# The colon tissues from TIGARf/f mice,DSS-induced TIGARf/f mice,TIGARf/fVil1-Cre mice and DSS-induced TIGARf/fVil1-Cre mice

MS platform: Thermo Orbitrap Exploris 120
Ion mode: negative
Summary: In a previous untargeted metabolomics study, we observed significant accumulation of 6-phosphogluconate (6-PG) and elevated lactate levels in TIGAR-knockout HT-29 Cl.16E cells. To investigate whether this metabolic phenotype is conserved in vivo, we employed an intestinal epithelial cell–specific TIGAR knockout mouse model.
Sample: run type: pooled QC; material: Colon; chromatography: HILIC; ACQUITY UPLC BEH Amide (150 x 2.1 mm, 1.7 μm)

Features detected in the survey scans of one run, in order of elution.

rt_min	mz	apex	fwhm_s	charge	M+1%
14.33	98.025	1.1e5	14	-	-
14.34	122.976	6.7e4	5	-	-
14.35	93.009	1.1e5	7	-	-
14.35	102.010	8.1e4	2	-	-
14.36	75.009	9.9e4	3	-	-
14.37	101.061	1.6e5	4	-	-
14.38	134.895	2.0e5	6	-	-
14.38	112.052	3.8e4	45	-	-
14.38	114.934	2.6e5	2	-	-
14.38	96.020	2.3e5	10	-	-
14.38	89.024	1.1e5	4	-	-
14.38	121.016	9.8e4	51	-	-
14.38	83.025	9.3e4	13	-	-
14.38	118.016	8.1e4	3	-	-
14.38	122.976	6.6e4	7	-	-
14.39	94.981	2.5e5	2	-	-
14.39	87.009	4.2e4	7	-	-
14.39	123.902	3.6e4	9	-	-
14.39	84.991	1.4e5	2	-	-
14.40	132.868	1.2e5	12	-	-
14.41	76.970	5.5e4	9	-	-
14.41	72.993	4.9e4	6	-	-
14.41	115.040	3.8e4	8	-	-
14.43	90.010	4.3e4	9	-	-
14.45	112.015	1.4e5	5	-	-
14.45	102.010	7.5e4	4	-	-
14.45	114.934	2.6e5	3	-	-
14.46	134.895	2.0e5	4	-	-
14.47	78.919	2.0e5	5	-	-
14.47	89.024	1.1e5	5	-	-
14.47	111.020	1.0e5	27	-	-
14.47	118.016	7.9e4	9	-	-
14.47	102.010	7.4e4	3	-	-
14.47	72.993	4.9e4	5	-	-
14.48	114.934	2.7e5	2	-	-
14.48	96.020	2.3e5	17	-	-
14.48	87.009	4.2e4	6	-	-
14.48	112.015	1.5e5	2	-	-
14.49	112.999	8.9e4	42	-	-
14.51	122.976	6.0e4	3	-	-
14.52	89.024	1.1e5	4	-	-
14.52	72.993	4.7e4	2	-	-
14.53	94.981	2.4e5	6	-	-
14.53	119.947	1.7e5	6	-	-
14.54	123.019	3.4e4	62	-	-
14.55	84.991	1.4e5	3	-	-
14.55	102.010	9.2e4	4	-	-
14.55	83.025	8.7e4	4	-	-
14.57	129.056	1.4e5	16	-	-
14.58	78.919	2.1e5	22	-	-
14.58	118.927	1.5e5	17	-	-
14.58	98.025	1.0e5	6	-	-
14.58	122.976	6.3e4	7	-	-
14.58	87.009	4.3e4	6	-	-
14.58	115.040	3.8e4	4	-	-
14.59	93.009	1.3e5	8	-	-
14.59	102.010	1.0e5	2	-	-
14.60	118.016	7.8e4	6	-	-
14.61	98.949	5.4e4	22	-	-
14.61	80.002	1.2e5	15	-	-
14.61	89.024	1.1e5	6	-	-
14.61	106.029	3.8e4	62	-	-
14.62	101.061	1.6e5	10	-	-
14.64	94.981	2.4e5	3	-	-
14.65	114.934	2.7e5	6	-	-
14.65	112.015	1.4e5	6	-	-
14.65	132.868	1.2e5	6	-	-
14.65	116.924	4.3e4	17	-	-
14.66	134.895	2.1e5	10	-	-
14.66	98.025	1.0e5	2	-	-
14.66	102.010	8.5e4	4	-	-
14.66	72.993	5.2e4	9	-	-
14.66	104.013	4.7e4	22	-	-
14.67	122.976	6.0e4	7	-	-
14.68	119.947	1.6e5	6	-	-
14.68	116.923	4.1e4	11	-	-
14.68	132.868	1.1e5	13	-	-
14.69	112.015	1.5e5	3	-	-
14.70	75.009	1.1e5	11	-	-
14.71	114.934	2.6e5	4	-	-
14.72	83.025	9.0e4	17	-	-
14.73	87.009	4.5e4	15	-	-
14.74	143.991	1.2e5	40	-	-
14.74	118.933	4.6e4	16	-	-
14.74	123.902	3.6e4	5	-	-
14.75	96.020	2.3e5	5	-	-
14.75	79.018	4.6e4	5	-	-
14.75	88.004	3.2e4	31	-	-
14.76	134.895	2.1e5	5	-	-
14.76	76.970	5.3e4	15	-	-
14.76	112.052	3.3e4	20	-	-
14.76	94.981	2.4e5	14	-	-
14.76	101.061	1.6e5	9	-	-
14.76	118.927	1.5e5	9	-	-
14.76	75.009	1.1e5	5	-	-
14.77	115.040	4.1e4	14	-	-
14.77	122.976	6.5e4	2	-	-
14.78	129.056	1.3e5	11	-	-
14.79	134.895	2.0e5	4	-	-
14.79	112.015	1.4e5	2	-	-
14.79	123.902	3.4e4	7	-	-
14.80	114.934	2.6e5	4	-	-
14.81	119.947	1.6e5	4	-	-
14.81	90.010	4.2e4	23	-	-
14.82	80.002	1.3e5	4	-	-
14.82	122.976	6.1e4	5	-	-
14.83	143.991	1.1e5	3	-	-
14.83	75.009	1.0e5	3	-	-
14.83	109.016	9.9e4	84	-	-
14.83	118.016	8.1e4	4	-	-
14.83	98.949	5.6e4	7	-	-
14.83	104.013	5.0e4	4	-	-
14.83	100.004	3.3e4	5	-	-
14.83	123.019	3.2e4	5	-	-
14.84	112.015	1.5e5	9	-	-
14.84	72.993	5.1e4	5	-	-
14.84	82.028	3.6e4	5	-	-
14.85	96.020	2.3e5	5	-	-
14.85	93.009	1.2e5	9	-	-
14.85	89.024	1.0e5	2	-	-
14.85	102.010	9.9e4	11	-	-
14.86	114.934	2.7e5	3	-	-
14.86	116.923	4.1e4	10	-	-
14.87	122.976	5.9e4	7	-	-
14.87	72.993	5.2e4	3	-	-
14.87	115.040	3.8e4	4	-	-
14.88	76.970	5.0e4	4	-	-
14.89	114.934	2.7e5	4	-	-
14.89	134.895	2.1e5	6	-	-
14.89	101.061	1.6e5	6	-	-
14.89	75.009	1.1e5	5	-	-
14.90	132.868	1.1e5	3	-	-
14.90	98.949	5.3e4	3	-	-
14.90	104.013	4.6e4	3	-	-
14.92	118.016	8.1e4	6	-	-
14.93	119.947	1.6e5	7	-	-
14.93	93.009	9.7e4	8	-	-
14.94	96.020	2.2e5	5	-	-
14.95	114.934	2.7e5	2	-	-
14.95	83.025	8.5e4	8	-	-
14.95	94.981	2.4e5	3	-	-
14.95	78.919	2.1e5	5	-	-
14.95	89.024	1.1e5	6	-	-
14.96	76.970	5.2e4	3	-	-
14.96	116.923	4.2e4	6	-	-
14.96	98.025	9.6e4	5	-	-
